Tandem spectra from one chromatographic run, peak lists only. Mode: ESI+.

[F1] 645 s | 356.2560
(95.0867, 33) (113.0640, 45) (121.0999, 32) (123.1194, 46)
(133.0965, 26) (147.1116, 39) (149.0733, 35) (158.0788, 30)
(161.1359, 57) (175.0597, 29) (179.1516, 35) (181.1333, 33)
(184.1176, 30) (199.1534, 29) (209.1351, 43) (210.1889, 41)
(216.1859, 43) (229.0865, 43) (249.2052, 100) (249.2397, 28)
(254.8674, 35) (257.1418, 54) (265.1483, 29) (270.1837, 32)
(271.1421, 28) (311.2343, 29) (315.2370, 51) (316.2528, 40)

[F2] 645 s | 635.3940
(137.0738, 29) (207.1715, 23) (222.1111, 31) (234.0244, 24)
(312.9951, 24) (313.1822, 26) (340.0055, 34) (341.9191, 25)
(367.0141, 34) (367.9740, 35) (377.2758, 25) (402.7143, 24)
(414.1593, 31) (437.2526, 24) (494.4025, 24) (494.4324, 32)
(495.3933, 42) (495.4197, 100) (513.7997, 57) (521.4147, 26)
(523.2424, 41) (578.1461, 24) (586.4697, 37) (590.8941, 32)
(599.1890, 32) (607.3910, 31) (630.6313, 24) (635.3897, 70)

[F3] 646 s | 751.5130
(116.0501, 2) (143.0546, 2) (180.1391, 2) (260.2010, 2)
(276.0292, 4) (289.1154, 3) (294.0950, 2) (352.6621, 2)
(374.3133, 2) (385.1784, 3) (445.3024, 2) (468.0717, 2)
(479.2461, 2) (510.4247, 3) (534.2731, 2) (562.8465, 2)
(563.4203, 2) (610.3335, 2) (628.4286, 3) (659.1783, 3)
(669.3098, 3) (676.3932, 2) (687.8981, 2) (690.3704, 3)
(697.4608, 2) (705.3401, 2) (730.4456, 8) (751.5183, 100)

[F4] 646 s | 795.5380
(140.0740, 2) (144.0733, 2) (211.1146, 3) (247.1333, 3)
(273.2536, 5) (285.1364, 2) (385.1800, 3) (393.1466, 2)
(477.0780, 2) (495.3955, 3) (525.0603, 3) (525.3225, 3)
(535.0472, 3) (538.1526, 3) (575.2354, 2) (605.1313, 2)
(612.1458, 3) (621.3147, 3) (656.6348, 2) (662.4654, 2)
(696.0414, 5) (749.3085, 3) (749.9624, 2) (756.2338, 3)
(758.3976, 2) (762.4620, 4) (777.5165, 2) (795.5356, 100)

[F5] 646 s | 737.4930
(113.0949, 39) (270.0312, 25) (282.1137, 29) (317.1750, 24)
(360.8235, 29) (374.3018, 32) (375.3168, 45) (385.1768, 33)
(389.0951, 37) (393.1066, 30) (394.1175, 34) (399.1812, 24)
(410.1063, 62) (467.3710, 24) (481.3412, 36) (506.3931, 30)
(547.2695, 25) (569.3698, 47) (592.3831, 26) (592.9472, 29)
(601.4786, 34) (605.5826, 47) (610.4219, 47) (611.2115, 32)
(616.3199, 32) (622.3318, 100) (679.3068, 28) (729.3061, 34)

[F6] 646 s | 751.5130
(99.1213, 18) (177.1040, 23) (177.1672, 19) (277.2166, 23)
(379.1632, 23) (385.1722, 19) (388.1520, 100) (411.0277, 24)
(416.0863, 18) (429.2674, 23) (433.1974, 19) (453.3010, 21)
(463.5271, 23) (492.2946, 25) (496.1793, 18) (501.3118, 21)
(515.3218, 18) (532.3893, 18) (583.0876, 23) (589.4238, 28)
(665.2344, 33) (669.3901, 18) (670.2040, 21) (675.0526, 20)
(681.4848, 18) (682.4259, 22) (714.4200, 24) (734.4638, 25)

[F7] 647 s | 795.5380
(156.1569, 3) (344.1185, 3) (383.2024, 4) (497.3944, 3)
(566.3846, 3) (574.3852, 5) (576.2567, 3) (582.3649, 8)
(618.3639, 5) (664.2697, 3) (673.9601, 4) (682.2731, 3)
(687.4475, 4) (695.0894, 3) (697.1317, 3) (735.3837, 5)
(755.2853, 4) (793.5343, 5) (795.5311, 100)

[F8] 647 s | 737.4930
(139.0699, 23) (241.0576, 23) (279.0006, 24) (283.1118, 36)
(322.1589, 29) (364.2331, 28) (370.6565, 31) (374.3008, 94)
(387.6722, 40) (393.2678, 31) (399.1980, 23) (406.3558, 27)
(407.6849, 27) (437.3264, 38) (453.6607, 27) (525.2933, 100)
(564.3806, 26) (615.2250, 23) (633.4506, 33) (637.4433, 24)
(649.3943, 28) (677.4694, 28) (679.3628, 42) (680.4555, 24)
(697.4559, 23) (701.9894, 31) (702.8170, 34) (720.5052, 53)

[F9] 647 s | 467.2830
(385.1777, 100) (386.1829, 22) (386.1948, 8)

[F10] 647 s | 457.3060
(95.0891, 45) (109.1031, 45) (135.0478, 50) (135.1242, 48)
(163.1099, 31) (175.1113, 38) (199.1532, 31) (210.0571, 31)
(213.1346, 45) (222.1983, 44) (235.2374, 41) (243.1027, 42)
(255.1802, 31) (257.1167, 51) (257.1642, 50) (275.1095, 100)
(281.1572, 36) (281.2345, 51) (285.1939, 65) (299.1683, 35)
(312.1875, 32) (314.2344, 49) (317.1737, 44) (327.2026, 49)
(335.2723, 49) (339.7869, 53) (369.3199, 40) (413.3423, 31)

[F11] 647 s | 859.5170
(101.0622, 2) (112.1182, 2) (125.1313, 3) (211.1425, 2)
(385.1802, 100) (386.1904, 14) (545.2876, 2) (680.8304, 2)
(719.5453, 2) (762.7573, 2) (790.9045, 3) (799.4556, 2)
(803.2481, 3) (819.2730, 2) (819.3166, 3) (819.3587, 2)
(842.5330, 5) (843.4826, 3)

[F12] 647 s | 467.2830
(385.1790, 100) (386.1839, 19)

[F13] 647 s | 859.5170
(159.1029, 3) (290.1792, 12) (299.2682, 6) (337.2191, 3)
(347.1996, 13) (377.2452, 8) (385.1754, 100) (386.1647, 3)
(386.1893, 39) (387.1863, 4) (391.0939, 5) (403.4336, 4)
(460.1348, 3) (504.0615, 4) (507.2443, 3) (524.3339, 3)
(719.7910, 3) (720.6807, 3) (733.0298, 7) (745.4202, 4)
(760.8837, 3) (768.1406, 4) (777.9795, 5) (791.3101, 4)
(800.5686, 5) (818.5364, 8) (819.2868, 7) (827.4628, 3)

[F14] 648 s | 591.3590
(83.0485, 12) (170.0860, 13) (179.0799, 17) (193.1203, 16)
(229.1458, 17) (233.1793, 18) (249.1491, 13) (252.1259, 18)
(274.1237, 16) (281.1299, 13) (287.1859, 19) (299.0233, 19)
(315.1229, 18) (341.1606, 13) (370.2343, 19) (381.2634, 27)
(449.3144, 14) (504.2479, 15) (518.8130, 27) (525.4387, 21)
(529.8319, 32) (550.3500, 16) (551.2416, 15) (551.3057, 29)
(552.2569, 23) (571.9089, 26) (584.2611, 18) (591.3624, 100)

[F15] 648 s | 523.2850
(195.1424, 5) (211.0648, 4) (219.0645, 3) (219.0740, 8)
(257.9779, 4) (259.0521, 4) (262.1111, 7) (262.9102, 5)
(263.1086, 16) (264.1117, 6) (270.1616, 100) (270.1832, 3)
(271.1555, 6) (271.1677, 6) (290.1340, 4) (335.2771, 5)
(338.0533, 4) (347.1031, 4) (401.1273, 6) (437.6640, 8)
(440.1606, 4) (441.1558, 22) (441.1684, 8) (441.2390, 4)
(442.1322, 6) (442.1538, 23) (460.1852, 5) (470.8202, 5)

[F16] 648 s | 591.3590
(99.0507, 17) (151.1122, 12) (205.0869, 12) (205.1617, 29)
(226.0903, 24) (231.1028, 17) (235.1231, 12) (238.0293, 13)
(271.1781, 16) (314.1885, 16) (353.2376, 12) (367.2036, 14)
(385.1962, 22) (390.2796, 13) (393.1360, 16) (443.7658, 13)
(448.1361, 14) (448.2702, 21) (469.1131, 26) (473.8212, 20)
(495.3850, 12) (509.2054, 13) (510.2281, 14) (547.4537, 16)
(560.8244, 29) (573.3876, 19) (573.4579, 16) (591.3522, 100)

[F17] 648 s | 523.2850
(219.0609, 7) (219.0699, 9) (261.0654, 9) (261.1074, 6)
(270.1596, 100) (271.1583, 5) (271.1666, 6) (276.1163, 7)
(310.1164, 5) (316.1778, 5) (357.1025, 5) (400.1206, 4)
(400.1401, 10) (401.1439, 14) (435.3050, 4) (441.1400, 8)
(441.1616, 44) (441.2250, 4) (442.1508, 27) (442.1684, 10)
(442.7337, 5) (443.3105, 6) (460.1674, 6) (463.2546, 5)
(463.4199, 5) (467.2368, 12) (479.3154, 5) (483.3613, 6)

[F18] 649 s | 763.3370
(175.1476, 3) (203.1387, 3) (341.1416, 3) (369.7007, 4)
(385.1835, 7) (392.2016, 7) (401.1458, 23) (401.1592, 60)
(401.1812, 18) (402.1530, 9) (435.9647, 3) (443.1489, 8)
(449.2030, 5) (459.2288, 4) (460.7435, 3) (481.1760, 3)
(513.5222, 3) (639.4611, 3) (647.9959, 5) (661.0444, 4)
(676.8638, 13) (681.2384, 3) (705.2173, 5) (722.3981, 3)
(742.8690, 3) (745.4171, 4) (747.6452, 3) (763.3458, 100)

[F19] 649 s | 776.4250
(144.0758, 4) (158.1041, 10) (165.1662, 4) (233.1762, 7)
(388.2018, 5) (393.2536, 5) (434.1121, 4) (437.9919, 5)
(446.2807, 6) (455.4005, 5) (484.1662, 9) (509.3844, 8)
(573.2170, 5) (577.8362, 7) (588.2084, 5) (605.8178, 6)
(606.4132, 5) (614.4440, 5) (635.4424, 5) (636.3454, 4)
(674.0218, 12) (697.6125, 4) (746.8893, 4) (750.4678, 6)
(758.4580, 4) (762.7482, 4) (771.1453, 4) (776.4270, 100)

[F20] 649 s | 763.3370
(290.2220, 5) (317.0753, 4) (339.2646, 5) (381.1461, 3)
(385.1716, 3) (399.0524, 3) (401.1497, 31) (401.1684, 5)
(402.1429, 5) (402.1629, 3) (452.3158, 4) (465.2540, 3)
(487.3304, 3) (494.7958, 3) (499.3625, 3) (520.4422, 4)
(593.3531, 3) (605.3805, 3) (616.6472, 4) (618.3789, 3)
(623.3254, 4) (681.4222, 3) (718.4930, 3) (740.8623, 3)
(747.4645, 3) (750.8810, 3) (759.4920, 3) (763.3453, 100)

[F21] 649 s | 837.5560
(224.9431, 2) (336.3356, 1) (385.1859, 2) (413.2043, 2)
(428.1425, 2) (487.8228, 1) (529.3159, 1) (542.2327, 1)
(553.0170, 2) (566.7774, 2) (598.2400, 2) (613.3087, 2)
(648.3197, 1) (651.9795, 2) (666.3452, 1) (686.4096, 1)
(690.7897, 1) (756.3318, 1) (757.0510, 1) (757.3279, 3)
(773.9187, 1) (777.2556, 1) (794.5925, 2) (795.3987, 1)
(837.5635, 100)

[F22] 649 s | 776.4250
(217.1876, 2) (255.1257, 2) (315.2733, 2) (356.1208, 2)
(386.1956, 3) (392.2769, 2) (403.1462, 2) (429.3224, 2)
(434.2008, 2) (444.3026, 2) (447.1379, 2) (467.3555, 2)
(475.2519, 2) (508.1531, 2) (580.5246, 2) (587.0959, 2)
(588.7877, 2) (590.3045, 2) (614.4901, 2) (615.4920, 2)
(648.4420, 2) (731.0634, 2) (731.4544, 2) (735.3288, 2)
(744.2864, 6) (746.4755, 2) (759.3708, 2) (776.4290, 100)

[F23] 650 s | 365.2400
(123.1246, 9) (151.0166, 8) (155.0866, 6) (171.0844, 8)
(181.0878, 6) (193.0848, 11) (197.1349, 6) (197.9027, 14)
(202.1267, 6) (209.1139, 6) (215.1415, 6) (221.1078, 6)
(231.7736, 6) (235.0918, 6) (260.0365, 7) (263.1992, 100)
(264.1930, 15) (264.2122, 6) (267.1675, 6) (274.2603, 6)
(291.1540, 8) (302.1864, 18) (307.1433, 8) (309.1931, 19)
(320.2575, 7) (325.2104, 13) (325.2473, 6) (325.2742, 12)

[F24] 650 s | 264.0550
(95.0867, 31) (153.0373, 19) (161.1399, 19) (166.0771, 22)
(181.0965, 18) (182.0974, 26) (193.1386, 30) (195.1055, 68)
(196.9640, 20) (207.0327, 21) (207.1056, 38) (208.1167, 35)
(209.1168, 26) (217.1023, 27) (217.1743, 19) (221.1141, 25)
(221.1287, 25) (222.1294, 100) (223.1313, 37) (223.9744, 33)
(233.0763, 19) (234.1399, 69) (236.0927, 21) (237.1007, 23)
(249.0580, 72) (249.1388, 30) (249.1503, 55) (250.0975, 27)

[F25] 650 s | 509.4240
(85.1031, 5) (91.0505, 4) (97.1077, 9) (111.1118, 4)
(129.0563, 6) (155.9925, 4) (211.1564, 4) (227.1018, 6)
(237.1294, 4) (293.1402, 6) (294.7434, 4) (324.1967, 6)
(325.7040, 11) (327.0475, 5) (327.3160, 6) (345.2893, 19)
(366.3145, 5) (385.1830, 44) (427.3386, 5) (427.3712, 27)
(441.1508, 6) (457.5226, 4) (469.2828, 6) (469.3321, 100)
(469.5719, 4) (470.3204, 5) (476.2899, 6) (504.3418, 8)

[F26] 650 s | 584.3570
(89.0594, 32) (103.0371, 32) (109.1044, 44) (126.0534, 34)
(127.1562, 39) (129.0694, 45) (131.0861, 39) (133.0775, 65)
(133.0855, 100) (175.1357, 40) (177.1224, 56) (207.1373, 34)
(235.1252, 34) (251.1619, 63) (310.6909, 34) (324.8804, 39)
(337.2041, 32) (341.3231, 34) (345.1578, 39) (400.9359, 77)
(414.1364, 39) (418.2921, 35) (486.3096, 48) (496.8377, 58)
(504.1700, 34) (567.2734, 40) (567.2944, 50) (574.2025, 40)

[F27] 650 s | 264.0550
(93.0698, 17) (101.9569, 36) (124.1197, 25) (135.1198, 17)
(136.9365, 36) (138.1237, 19) (148.0824, 28) (163.1495, 25)
(166.1039, 19) (193.0951, 25) (194.0986, 100) (195.1029, 19)
(207.1036, 41) (208.0355, 22) (208.1042, 39) (208.1116, 66)
(208.1254, 28) (222.1319, 31) (223.1614, 24) (234.0953, 18)
(234.1285, 25) (235.1179, 17) (235.1389, 43) (248.1135, 22)
(249.1395, 18) (249.1513, 22) (250.0918, 38) (255.1899, 20)

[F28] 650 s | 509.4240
(175.1471, 7) (198.1353, 7) (212.2035, 11) (218.1143, 7)
(241.1910, 7) (241.9660, 8) (317.2021, 17) (322.2780, 8)
(345.2920, 19) (345.3063, 10) (357.7126, 21) (364.1888, 10)
(385.1895, 47) (387.1627, 9) (389.2047, 12) (427.3673, 19)
(428.3840, 24) (445.2805, 14) (461.2545, 12) (466.8326, 11)
(469.2503, 12) (469.3136, 12) (469.3344, 100) (469.3629, 15)
(470.3165, 16) (474.0512, 8) (475.2826, 10) (491.3300, 8)

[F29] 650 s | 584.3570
(89.0621, 41) (89.0673, 73) (124.0861, 31) (129.1077, 39)
(133.0827, 23) (133.0948, 24) (135.1103, 25) (177.1222, 28)
(195.1001, 36) (234.0802, 25) (291.0439, 28) (293.1789, 27)
(297.1642, 30) (299.2216, 26) (309.2027, 25) (363.2974, 24)
(371.2311, 23) (385.1743, 41) (385.1927, 40) (411.0795, 25)
(445.3081, 100) (507.3366, 55) (511.2857, 34) (517.1726, 41)
(539.3820, 24) (539.4630, 23) (543.2027, 30) (567.4508, 26)

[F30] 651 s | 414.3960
(69.0705, 8) (79.0578, 6) (81.0706, 14) (123.1230, 10)
(185.1356, 14) (193.1934, 5) (207.1090, 5) (209.1340, 8)
(211.1494, 17) (218.1127, 5) (225.1555, 5) (257.2604, 6)
(261.2249, 5) (262.1696, 5) (271.1710, 6) (284.1341, 5)
(302.1424, 5) (337.2885, 9) (353.3938, 9) (357.2927, 9)
(360.1882, 9) (366.4075, 10) (367.4161, 27) (374.1587, 6)
(374.3019, 14) (378.4209, 7) (379.4135, 10) (396.4210, 100)

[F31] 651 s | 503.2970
(135.0818, 12) (141.0766, 23) (257.0518, 12) (277.0830, 17)
(306.1147, 10) (329.1960, 13) (349.8165, 12) (365.2340, 15)
(370.2465, 12) (379.1581, 23) (380.1650, 100) (381.1389, 34)
(381.1553, 41) (381.1720, 13) (385.1798, 33) (387.1823, 14)
(403.2369, 12) (418.2791, 20) (420.1870, 11) (422.2285, 18)
(443.3120, 11) (463.1841, 11) (463.2743, 18) (464.3709, 11)
(467.3003, 36) (467.8178, 40) (468.3102, 11) (485.3402, 30)

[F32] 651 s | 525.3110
(85.0995, 17) (89.0582, 25) (89.0662, 24) (123.1164, 48)
(133.0860, 32) (139.0831, 26) (141.1593, 17) (147.1191, 32)
(181.1195, 17) (207.1160, 16) (210.0894, 47) (220.0564, 17)
(231.1003, 16) (241.0696, 20) (262.1105, 27) (285.1874, 17)
(315.1110, 18) (331.8231, 22) (371.7748, 17) (385.1755, 100)
(404.1483, 23) (420.1646, 22) (443.1604, 17) (445.2590, 26)
(484.3316, 18) (489.3224, 45) (507.2728, 20) (516.2902, 35)

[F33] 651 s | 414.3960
(81.0786, 4) (97.0726, 5) (111.1198, 5) (131.0815, 4)
(149.0228, 5) (169.0215, 5) (201.1634, 4) (215.1536, 7)
(228.0421, 7) (247.1338, 4) (273.0757, 5) (300.1516, 6)
(303.1221, 8) (314.2176, 5) (350.2560, 5) (355.3112, 4)
(361.3000, 8) (366.4012, 12) (366.4123, 12) (369.3101, 7)
(373.2171, 5) (374.3142, 12) (378.4190, 4) (378.4354, 5)
(383.1336, 4) (389.2484, 4) (396.4250, 100) (397.4186, 11)

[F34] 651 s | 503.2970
(109.1013, 7) (136.0343, 7) (142.9469, 8) (205.0774, 7)
(221.0279, 7) (229.1663, 17) (278.1943, 15) (359.9285, 8)
(377.2743, 10) (379.1741, 26) (380.1660, 100) (381.1477, 10)
(381.1662, 19) (385.1803, 28) (398.1875, 26) (415.3287, 9)
(422.9661, 7) (444.2549, 7) (446.6987, 8) (463.2040, 7)
(467.3093, 34) (467.3281, 9) (467.8184, 33) (468.2682, 8)
(468.3286, 15) (474.2780, 7) (485.2925, 16) (485.3340, 7)

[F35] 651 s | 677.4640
(133.0914, 28) (141.0892, 36) (177.1261, 33) (186.0185, 38)
(305.1270, 28) (305.2132, 27) (327.2459, 58) (377.1390, 49)
(401.1514, 50) (407.1812, 29) (464.1458, 29) (496.4201, 28)
(519.3199, 33) (536.3620, 32) (536.4689, 45) (536.4864, 100)
(537.4542, 28) (553.8059, 36) (563.0474, 32) (580.8956, 38)
(592.8636, 58) (595.0688, 31) (597.1370, 42) (619.2562, 28)
(637.2109, 46) (643.4195, 41) (644.3665, 37) (660.4277, 29)

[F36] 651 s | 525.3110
(114.0606, 12) (120.0705, 15) (133.0889, 100) (177.1116, 26)
(231.0425, 12) (264.2787, 17) (278.1602, 12) (291.1873, 12)
(303.1538, 14) (327.2098, 39) (344.7676, 13) (354.1759, 15)
(355.2907, 23) (356.0950, 26) (371.1989, 12) (385.1976, 19)
(385.2530, 22) (399.0583, 18) (428.3466, 19) (435.2707, 20)
(443.1598, 13) (447.2611, 12) (461.3091, 16) (485.1119, 35)
(486.2989, 13) (496.3344, 13) (507.4705, 18) (508.2921, 17)

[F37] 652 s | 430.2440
(163.1556, 40) (171.1197, 35) (176.0211, 35) (205.1241, 31)
(213.1281, 35) (226.1130, 33) (240.1890, 38) (263.1259, 52)
(273.1626, 83) (286.1328, 35) (291.1997, 43) (311.1032, 56)
(316.1490, 49) (328.9027, 31) (332.1737, 35) (343.8409, 76)
(348.1540, 35) (349.0867, 31) (389.1913, 31) (389.2092, 100)
(389.2503, 52) (390.3167, 38) (395.2651, 36) (424.0552, 40)

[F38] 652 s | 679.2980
(83.0921, 69) (89.0680, 32) (133.0836, 33) (151.1021, 18)
(162.0971, 25) (181.0850, 21) (198.1520, 18) (384.1869, 21)
(385.1819, 32) (393.2536, 18) (399.1894, 100) (401.1750, 22)
(417.8560, 33) (429.2233, 47) (447.8825, 38) (451.2016, 28)
(521.3657, 23) (526.2950, 20) (540.2809, 19) (594.2596, 18)
(636.3864, 20) (638.4457, 18) (644.8507, 21) (648.8022, 28)
(650.7681, 28) (651.2783, 42) (656.8809, 32) (661.8284, 23)

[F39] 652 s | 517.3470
(118.9820, 32) (193.0913, 41) (223.0812, 58) (233.1226, 41)
(235.2006, 31) (247.2367, 31) (257.0697, 39) (271.2576, 46)
(306.1703, 35) (333.0811, 70) (349.1026, 32) (353.0828, 32)
(390.7358, 35) (391.1337, 39) (394.1350, 87) (394.2881, 38)
(395.1486, 68) (396.1522, 57) (396.3303, 32) (419.3257, 35)
(435.1226, 35) (436.1300, 53) (436.1568, 100) (444.2625, 31)
(445.2540, 36) (473.3863, 31) (474.4185, 31) (501.3187, 51)

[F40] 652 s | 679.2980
(159.0821, 40) (195.0937, 36) (282.8513, 58) (319.2171, 40)
(331.7678, 40) (389.3849, 44) (464.3162, 62) (473.1848, 38)
(475.2409, 44) (476.2830, 42) (514.2932, 47) (529.9698, 60)
(565.1566, 35) (576.0995, 35) (580.0861, 36) (591.3546, 49)
(592.4387, 55) (597.0827, 38) (619.4940, 100) (621.4459, 44)
(625.8647, 36) (644.4847, 73) (644.8429, 53) (661.4734, 76)
(662.4487, 68) (662.4662, 40) (670.4135, 44) (671.8315, 38)

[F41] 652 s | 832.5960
(101.0613, 100) (117.0959, 8) (175.1406, 9) (217.1299, 7)
(217.1431, 32) (217.1498, 55) (251.1865, 6) (266.1310, 6)
(275.1794, 6) (275.1948, 11) (291.2172, 13) (305.2372, 6)
(379.1779, 8) (405.2958, 9) (449.3071, 6) (520.9507, 13)
(575.1076, 7) (622.8740, 7) (623.3519, 8) (644.3548, 9)
(649.0092, 6) (654.3266, 10) (691.3226, 8) (691.8751, 6)
(747.3798, 11) (748.3647, 6) (816.5689, 10) (832.5882, 27)

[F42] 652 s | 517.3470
(69.0705, 11) (112.0620, 14) (180.9027, 14) (233.0949, 24)
(271.0744, 10) (290.1368, 12) (331.1690, 11) (333.0579, 11)
(333.3334, 11) (343.2239, 12) (361.2425, 11) (387.2549, 11)
(394.1356, 58) (394.1569, 11) (395.1319, 44) (395.1493, 15)
(396.1591, 11) (400.1660, 18) (401.2729, 12) (436.1150, 11)
(436.1564, 100) (437.1216, 27) (453.7233, 11) (454.1817, 34)
(455.1249, 11) (464.3254, 11) (476.3158, 13) (517.3408, 40)

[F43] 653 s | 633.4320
(105.0710, 89) (192.0627, 41) (211.1578, 30) (293.2100, 30)
(296.0323, 33) (308.0865, 62) (308.2086, 35) (317.2052, 50)
(342.1702, 55) (355.2832, 30) (385.1808, 30) (401.1470, 32)
(406.4124, 36) (421.1354, 30) (454.2870, 39) (467.7728, 36)
(469.2266, 38) (474.4793, 32) (483.3639, 44) (492.4074, 100)
(519.2756, 30) (528.8091, 44) (554.3198, 38) (564.6313, 35)
(571.4361, 42) (615.4008, 35) (617.3276, 39) (626.6651, 33)

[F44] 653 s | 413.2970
(71.0475, 23) (83.0887, 23) (102.0584, 34) (107.0888, 29)
(129.0721, 19) (133.1046, 36) (148.0575, 19) (148.0681, 41)
(149.1393, 18) (158.0457, 19) (175.1503, 20) (185.0995, 30)
(197.0658, 32) (207.1166, 19) (225.0892, 35) (226.1662, 35)
(233.7809, 23) (265.1519, 19) (295.1580, 19) (305.8632, 27)
(352.3915, 22) (372.2436, 27) (373.1804, 19) (373.2182, 23)
(377.3259, 23) (395.0347, 19) (395.2737, 22) (396.4180, 100)

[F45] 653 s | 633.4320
(103.0385, 24) (152.1476, 45) (152.1541, 66) (153.0737, 51)
(221.1565, 30) (233.1737, 28) (241.1432, 32) (265.2131, 26)
(273.0779, 24) (298.2764, 71) (345.1532, 29) (350.2021, 59)
(410.1860, 32) (417.7497, 26) (438.3014, 100) (451.2866, 49)
(470.1988, 28) (487.3269, 78) (492.3892, 53) (494.3930, 25)
(523.3143, 25) (542.4512, 30) (554.1286, 29) (589.3867, 37)
(589.4592, 32) (593.0615, 28) (593.2707, 38) (595.3965, 29)

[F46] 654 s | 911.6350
(396.1172, 1) (401.1539, 1) (432.1996, 1) (514.9185, 1)
(593.2807, 1) (604.0587, 1) (688.3590, 2) (733.3859, 1)
(771.3612, 1) (786.2272, 1) (789.3015, 1) (820.9963, 1)
(851.5564, 1) (865.7752, 1) (866.9988, 1) (894.5134, 2)
(896.7397, 1) (902.3931, 2) (911.6307, 100)

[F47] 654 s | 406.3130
(133.0953, 42) (154.9669, 34) (175.0907, 37) (189.0936, 34)
(204.0277, 32) (208.1377, 31) (209.1291, 34) (211.1008, 36)
(233.2226, 44) (242.1644, 69) (261.1036, 31) (265.0507, 39)
(309.1220, 59) (315.1462, 36) (322.0172, 34) (322.1816, 32)
(331.2875, 100) (335.1572, 64) (336.1105, 31) (346.3098, 81)
(352.2181, 31) (363.3402, 31) (365.1676, 61) (397.2066, 39)

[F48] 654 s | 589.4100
(87.0407, 43) (105.0699, 63) (168.1212, 41) (225.0951, 61)
(255.1235, 47) (279.1946, 47) (301.0915, 59) (385.1796, 100)
(386.1846, 55) (393.0729, 67) (409.2659, 69) (413.2949, 55)
(423.1616, 49) (473.3469, 45) (488.2974, 59) (489.3088, 57)
(492.3132, 94) (500.8071, 45) (507.2636, 43) (507.9764, 43)
(532.4013, 51) (548.9998, 61) (556.3057, 57) (561.7798, 47)
(564.8620, 51) (572.2800, 55) (573.3782, 94) (582.2365, 69)

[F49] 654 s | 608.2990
(83.0889, 36) (89.0632, 42) (105.0690, 100) (113.0582, 53)
(128.1406, 30) (133.0846, 32) (213.9789, 33) (215.1521, 39)
(239.1033, 39) (247.1502, 53) (260.0540, 30) (291.1428, 42)
(349.1881, 53) (374.1137, 50) (386.1664, 89) (391.3140, 62)
(393.2386, 36) (407.2039, 42) (433.0796, 39) (453.1395, 32)
(460.2854, 71) (465.2868, 38) (521.3223, 56) (527.0931, 35)
(549.5626, 33) (563.3727, 41) (590.4047, 36) (608.3041, 65)

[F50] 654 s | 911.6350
(293.0425, 1) (330.3837, 1) (374.2153, 1) (425.1825, 1)
(539.3672, 1) (571.1952, 1) (582.3613, 2) (611.4666, 1)
(621.3245, 1) (641.5591, 1) (671.5663, 1) (752.3961, 1)
(803.9518, 1) (805.0069, 1) (812.1525, 1) (833.3858, 3)
(840.6419, 1) (850.6898, 1) (861.4892, 1) (864.3662, 1)
(866.4730, 1) (895.5338, 1) (911.6268, 100)

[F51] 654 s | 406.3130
(119.0769, 44) (124.0790, 51) (129.1034, 64) (135.0784, 60)
(149.0322, 55) (161.1321, 44) (170.9651, 44) (171.9500, 48)
(200.0647, 55) (205.1319, 62) (207.1461, 48) (207.1770, 46)
(209.1503, 55) (217.1227, 51) (221.1416, 76) (222.1812, 51)
(224.1142, 64) (265.1937, 48) (280.1501, 48) (282.1226, 53)
(283.2034, 55) (344.3613, 44) (349.2652, 51) (365.1768, 48)
(367.2070, 87) (367.2212, 46) (388.2025, 58) (389.2957, 100)

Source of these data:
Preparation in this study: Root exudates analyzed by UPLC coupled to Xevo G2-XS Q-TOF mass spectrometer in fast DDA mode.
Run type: pooled QC
Project: CoverCrop RootExudates LCMS/MS DDA
Repository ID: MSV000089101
